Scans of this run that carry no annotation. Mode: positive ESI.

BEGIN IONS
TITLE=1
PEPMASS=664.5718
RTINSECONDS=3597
340.246 43
365.300 51
393.346 44
552.319 150
573.469 47
607.361 130
608.360 989
629.525 290
646.617 190
647.514 999
END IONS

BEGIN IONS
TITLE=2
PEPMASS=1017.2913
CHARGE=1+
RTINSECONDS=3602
360.191 105
428.984 151
431.183 283
433.250 156
445.310 111
506.245 104
606.724 115
624.520 127
967.928 999
968.579 179
END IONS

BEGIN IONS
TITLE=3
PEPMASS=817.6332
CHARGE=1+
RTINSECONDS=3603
124.999 36
184.072 999
185.075 298
186.076 193
187.079 24
END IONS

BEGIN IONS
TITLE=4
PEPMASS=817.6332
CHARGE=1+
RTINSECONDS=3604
184.021 999
185.012 404
186.012 191
187.100 28
371.255 47
507.226 20
758.666 27
795.653 30
799.759 36
END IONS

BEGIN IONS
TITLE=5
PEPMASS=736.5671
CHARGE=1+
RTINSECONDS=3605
124.999 72
184.072 999
185.075 245
186.076 106
294.313 32
END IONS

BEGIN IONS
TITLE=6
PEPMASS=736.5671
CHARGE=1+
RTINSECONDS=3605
184.025 999
185.018 310
186.018 123
612.624 187
END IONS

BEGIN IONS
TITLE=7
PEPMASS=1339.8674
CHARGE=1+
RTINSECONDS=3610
602.718 170
635.674 190
730.794 106
736.017 252
837.813 161
958.793 125
1118.806 272
1136.590 286
1321.906 999
1322.740 133
END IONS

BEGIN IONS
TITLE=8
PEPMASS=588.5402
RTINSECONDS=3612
250.250 105
262.251 999
264.265 24
280.261 155
570.558 28
END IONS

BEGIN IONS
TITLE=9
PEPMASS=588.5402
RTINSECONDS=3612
262.152 670
280.224 74
313.222 112
314.208 252
315.197 154
326.383 73
553.478 341
558.530 119
570.546 999
571.475 225
END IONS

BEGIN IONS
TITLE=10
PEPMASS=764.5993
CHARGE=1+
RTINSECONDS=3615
183.986 999
184.986 270
185.979 107
493.459 22
575.543 23
623.577 151
END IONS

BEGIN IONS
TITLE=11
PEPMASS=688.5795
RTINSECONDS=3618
343.007 157
357.040 199
358.047 107
359.035 91
429.090 136
430.091 244
431.086 999
432.080 617
433.055 873
671.531 715
END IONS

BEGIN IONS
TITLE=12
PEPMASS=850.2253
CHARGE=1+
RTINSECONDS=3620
184.072 389
185.076 30
223.062 37
237.077 999
238.078 250
239.074 214
311.095 42
355.069 21
END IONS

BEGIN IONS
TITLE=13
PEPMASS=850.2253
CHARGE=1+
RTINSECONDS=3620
183.999 168
206.998 169
237.054 999
237.982 349
239.010 317
311.020 117
355.068 79
371.100 96
572.408 133
709.702 177
END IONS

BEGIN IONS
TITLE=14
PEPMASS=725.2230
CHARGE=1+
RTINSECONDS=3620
361.296 388
362.267 288
364.257 930
365.242 699
415.239 148
576.488 709
579.566 184
601.536 999
666.687 187
707.648 138
END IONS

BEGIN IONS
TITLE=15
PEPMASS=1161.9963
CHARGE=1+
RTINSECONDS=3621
591.438 532
592.519 999
593.573 608
729.874 47
762.546 48
833.783 49
867.579 105
959.841 65
1058.967 56
1102.804 62
END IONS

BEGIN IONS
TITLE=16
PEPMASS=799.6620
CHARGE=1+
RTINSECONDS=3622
183.989 999
184.807 36
657.613 32
658.626 328
781.746 183
END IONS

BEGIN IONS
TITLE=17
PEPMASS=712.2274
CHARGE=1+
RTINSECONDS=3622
266.282 938
294.314 999
END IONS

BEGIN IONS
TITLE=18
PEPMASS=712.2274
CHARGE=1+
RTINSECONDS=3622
266.238 742
294.226 999
355.036 23
420.298 30
429.067 75
439.300 28
448.333 29
503.133 27
558.662 33
593.054 47
END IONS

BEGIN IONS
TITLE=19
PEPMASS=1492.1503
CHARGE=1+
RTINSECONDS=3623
704.672 312
732.646 369
734.529 999
746.776 250
758.463 559
759.856 382
760.925 467
786.624 290
788.587 277
887.692 235
END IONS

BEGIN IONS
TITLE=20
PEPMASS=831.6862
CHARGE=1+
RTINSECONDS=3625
184.026 999
185.015 153
386.225 52
416.247 133
446.342 100
447.296 205
448.325 129
691.614 60
773.423 155
814.669 192
END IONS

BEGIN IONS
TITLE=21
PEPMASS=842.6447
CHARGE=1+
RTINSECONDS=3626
183.965 999
184.977 253
185.997 99
495.362 30
657.612 127
783.682 41
799.599 46
824.613 24
842.647 28
END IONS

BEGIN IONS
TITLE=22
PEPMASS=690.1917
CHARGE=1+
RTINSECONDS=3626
345.019 152
359.066 148
393.259 175
431.055 382
432.095 423
433.046 999
434.010 428
435.036 431
599.492 191
673.547 611
END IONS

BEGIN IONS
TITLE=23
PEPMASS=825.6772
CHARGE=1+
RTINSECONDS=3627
184.030 999
184.993 28
683.632 61
684.630 957
766.689 30
807.668 168
END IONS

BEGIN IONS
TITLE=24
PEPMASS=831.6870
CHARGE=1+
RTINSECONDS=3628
184.014 999
385.243 47
386.283 54
446.343 242
447.319 216
813.621 158
END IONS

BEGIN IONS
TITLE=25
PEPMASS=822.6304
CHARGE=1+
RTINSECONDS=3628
183.978 999
554.371 28
582.340 84
638.561 49
639.556 58
681.570 559
762.573 945
763.566 902
764.539 38
END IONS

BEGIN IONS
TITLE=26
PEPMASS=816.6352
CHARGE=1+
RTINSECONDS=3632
124.999 45
184.072 999
185.075 256
186.076 114
END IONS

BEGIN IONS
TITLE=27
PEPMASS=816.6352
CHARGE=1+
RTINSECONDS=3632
184.045 999
185.019 296
186.011 131
631.651 23
798.800 125
END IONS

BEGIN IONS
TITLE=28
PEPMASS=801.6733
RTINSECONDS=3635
184.063 999
185.022 215
186.024 79
783.643 207
END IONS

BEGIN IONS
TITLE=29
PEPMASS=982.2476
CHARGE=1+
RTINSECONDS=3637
281.020 881
340.983 767
355.048 882
356.007 506
371.097 999
429.122 494
430.072 473
445.130 993
446.122 804
799.747 509
END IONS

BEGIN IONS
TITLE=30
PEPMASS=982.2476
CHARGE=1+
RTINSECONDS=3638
267.027 180
281.068 438
341.072 645
355.126 884
371.140 914
429.087 650
445.082 999
503.144 111
519.213 367
799.793 154
END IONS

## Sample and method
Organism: Mus musculus
Sample: material: lung; strain: C57BL/6J; method: LC-MS/MS lipidomics, HSS T3 column, Velos Orbitrap, positive mode
Project: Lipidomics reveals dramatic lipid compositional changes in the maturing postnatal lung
